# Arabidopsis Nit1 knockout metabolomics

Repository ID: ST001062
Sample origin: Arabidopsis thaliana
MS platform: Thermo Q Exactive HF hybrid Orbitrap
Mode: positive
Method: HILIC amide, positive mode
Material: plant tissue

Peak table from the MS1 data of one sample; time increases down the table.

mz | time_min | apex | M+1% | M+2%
490.2288 | 6.12 | 3.4e6 | 29 | -
532.2508 | 6.12 | 1.9e6 | 21 | -
347.1242 | 6.12 | 1.6e6 | 19 | -
323.1176 | 6.12 | 1.6e6 | - | -
333.1560 | 6.12 | 1.3e6 | 15 | -
502.1714 | 6.13 | 7.8e6 | - | -
561.2198 | 6.13 | 6.1e6 | 30 | 6
118.0976 | 6.13 | 1.7e6 | - | -
540.1274 | 6.13 | 1.6e6 | 28 | -
566.2451 | 6.14 | 2.1e6 | 25 | -
471.1438 | 6.14 | 1.4e6 | - | -
328.1368 | 6.14 | 1.4e6 | - | -
368.1744 | 6.14 | 1.3e6 | - | -
427.1716 | 6.14 | 1.3e6 | - | -
153.0409 | 6.15 | 1.6e6 | - | -
462.1400 | 6.15 | 1.6e6 | 28 | -
497.0900 | 6.15 | 1.3e6 | - | -
104.1071 | 6.16 | 3.5e6 | - | -
200.0920 | 6.16 | 2.0e6 | 13 | -
417.1331 | 6.16 | 1.5e6 | - | -
120.1021 | 6.16 | 3.4e6 | 6 | -
270.1550 | 6.16 | 1.6e6 | - | -
118.0864 | 6.16 | 1.6e6 | - | -
254.1172 | 6.17 | 1.2e7 | - | -
240.1015 | 6.17 | 8.6e6 | - | -
234.0199 | 6.17 | 4.6e6 | - | -
374.1450 | 6.18 | 8.0e6 | - | -
241.1218 | 6.18 | 4.9e6 | 9 | -
256.1392 | 6.18 | 1.8e6 | 13 | -
422.1629 | 6.19 | 2.6e6 | - | -
239.1127 | 6.19 | 1.6e6 | - | -
159.1242 | 6.19 | 1.3e6 | - | -
199.0631 | 6.20 | 1.2e7 | - | -
86.0601 | 6.20 | 1.8e6 | - | -
196.0469 | 6.21 | 8.1e6 | - | -
642.4042 | 6.21 | 1.8e6 | - | -
192.7536 | 6.21 | 5.0e6 | - | -
196.0837 | 6.21 | 4.3e6 | - | -
192.7506 | 6.22 | 4.1e6 | - | -
65.1292 | 6.22 | 3.7e6 | - | -
381.8356 | 6.22 | 2.9e6 | - | -
178.1264 | 6.23 | 1.1e7 | - | -
114.0915 | 6.23 | 6.6e6 | - | -
199.4620 | 6.23 | 4.9e6 | - | -
373.1827 | 6.23 | 4.3e6 | - | -
395.1121 | 6.23 | 4.0e6 | - | -
215.0867 | 6.23 | 3.4e6 | - | -
400.7466 | 6.23 | 3.2e6 | - | -
98.0288 | 6.23 | 3.0e6 | - | -
98.2771 | 6.23 | 2.7e6 | - | -
98.0308 | 6.23 | 2.4e6 | - | -
200.0636 | 6.23 | 1.5e6 | - | -
67.2065 | 6.23 | 1.4e6 | - | -
195.3105 | 6.23 | 6.9e6 | - | -
196.8222 | 6.23 | 6.4e6 | - | -
152.0377 | 6.23 | 5.1e6 | - | -
87.0683 | 6.23 | 4.5e6 | - | -
67.2054 | 6.23 | 2.8e6 | - | -
98.2790 | 6.23 | 2.3e6 | - | -
199.4591 | 6.25 | 4.3e6 | - | -
146.5418 | 6.25 | 1.4e6 | - | -
86.0603 | 6.25 | 1.4e6 | - | -
390.9746 | 6.26 | 3.7e6 | - | -
381.8407 | 6.26 | 3.0e6 | - | -
781.2338 | 6.26 | 2.4e6 | - | -
391.0820 | 6.27 | 7.3e6 | - | -
65.1303 | 6.27 | 1.8e6 | - | -
400.7411 | 6.27 | 3.2e6 | - | -
391.2662 | 6.27 | 2.6e6 | - | -
309.1573 | 6.28 | 2.3e6 | - | -
196.0160 | 6.29 | 7.5e6 | - | -
196.1160 | 6.29 | 5.9e6 | - | -
283.1325 | 6.30 | 3.2e6 | - | -
195.3127 | 6.30 | 3.7e6 | - | -
393.2534 | 6.30 | 1.9e6 | - | -
391.1442 | 6.31 | 6.4e6 | - | -
391.1595 | 6.31 | 4.0e6 | - | -
196.0960 | 6.31 | 1.3e6 | - | -
88.0758 | 6.34 | 8.8e6 | - | -
487.1927 | 6.34 | 4.4e6 | 25 | -
215.1505 | 6.34 | 1.9e6 | - | -
326.1273 | 6.34 | 1.4e6 | - | -
100.0758 | 6.34 | 9.3e6 | 9 | -
256.1393 | 6.34 | 7.9e6 | - | -
151.0790 | 6.34 | 5.6e6 | - | -
150.0551 | 6.34 | 4.7e6 | - | -
239.1127 | 6.34 | 4.5e6 | - | -
313.1320 | 6.34 | 3.2e6 | - | -
168.0658 | 6.34 | 2.9e6 | - | -
205.1008 | 6.34 | 2.5e6 | - | -
192.7501 | 6.34 | 1.3e6 | - | -
207.1381 | 6.35 | 4.9e6 | - | -
473.2025 | 6.35 | 3.5e6 | 28 | -
490.2293 | 6.35 | 1.4e6 | - | -
506.2235 | 6.36 | 1.8e6 | 37 | -
231.1339 | 6.36 | 1.3e6 | - | -
308.1495 | 6.37 | 5.5e6 | 47 | -
163.1330 | 6.37 | 1.8e6 | - | -
492.2443 | 6.37 | 5.5e6 | 26 | -
288.1081 | 6.38 | 5.2e6 | 15 | -
